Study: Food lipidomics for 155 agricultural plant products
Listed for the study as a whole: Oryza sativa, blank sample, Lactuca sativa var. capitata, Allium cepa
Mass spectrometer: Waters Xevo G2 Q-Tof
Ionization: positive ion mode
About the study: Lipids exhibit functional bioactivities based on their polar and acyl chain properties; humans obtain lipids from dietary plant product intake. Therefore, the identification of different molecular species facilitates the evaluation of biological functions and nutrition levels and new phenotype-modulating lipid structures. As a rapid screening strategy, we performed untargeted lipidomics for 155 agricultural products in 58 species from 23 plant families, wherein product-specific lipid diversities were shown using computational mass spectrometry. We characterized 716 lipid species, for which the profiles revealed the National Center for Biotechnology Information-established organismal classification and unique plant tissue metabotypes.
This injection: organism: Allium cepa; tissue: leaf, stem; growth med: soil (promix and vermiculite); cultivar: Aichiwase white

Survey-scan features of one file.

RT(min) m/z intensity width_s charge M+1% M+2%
6.34 909.517 3.3e2 11 - - -
6.37 780.542 1.3e3 20 - - -
6.37 190.960 8.2e2 5 - - -
6.37 1056.817 8.1e2 6 - - -
6.37 780.641 7.3e2 5 - - -
6.37 786.589 4.5e2 10 - - -
6.37 734.669 3.8e2 6 - - -
6.37 882.738 3.3e2 9 - - -
6.37 425.805 3.0e2 12 - - -
6.37 887.551 2.9e2 12 - - -
6.38 137.059 1.6e3 4 - - -
6.38 846.725 1.2e3 13 - - -
6.38 834.248 9.6e2 6 - - -
6.38 886.747 5.2e2 9 - - -
6.38 177.164 3.2e2 9 - - -
6.40 1460.948 1.1e3 7 - - -
6.40 832.235 1.1e3 5 - - -
6.40 760.586 6.2e2 9 - - -
6.40 912.768 6.1e2 5 1 70 -
6.40 885.751 5.7e2 10 - - -
6.40 118.085 3.6e2 22 - - -
6.41 780.036 8.1e2 9 - - -
6.41 535.433 5.6e2 16 - - -
6.41 597.483 5.0e2 8 - - -
6.41 597.428 3.6e2 6 - - -
6.41 569.422 3.1e2 8 - - -
6.43 574.516 1.5e3 5 - - -
6.43 575.515 1.1e3 11 - - -
6.43 338.348 3.7e2 14 - - -
6.43 885.555 3.2e2 14 - - -
6.43 781.024 3.0e2 7 - - -
6.43 644.585 2.9e2 13 - - -
6.45 149.931 1.1e3 14 - - -
6.45 759.583 9.7e2 12 - - -
6.45 780.561 9.6e2 9 - - -
6.45 689.502 3.3e2 9 - - -
6.48 874.588 1.2e3 8 - - -
6.48 781.643 1.1e3 9 - - -
6.48 147.931 8.4e2 44 - - -
6.48 759.559 7.9e2 12 - - -
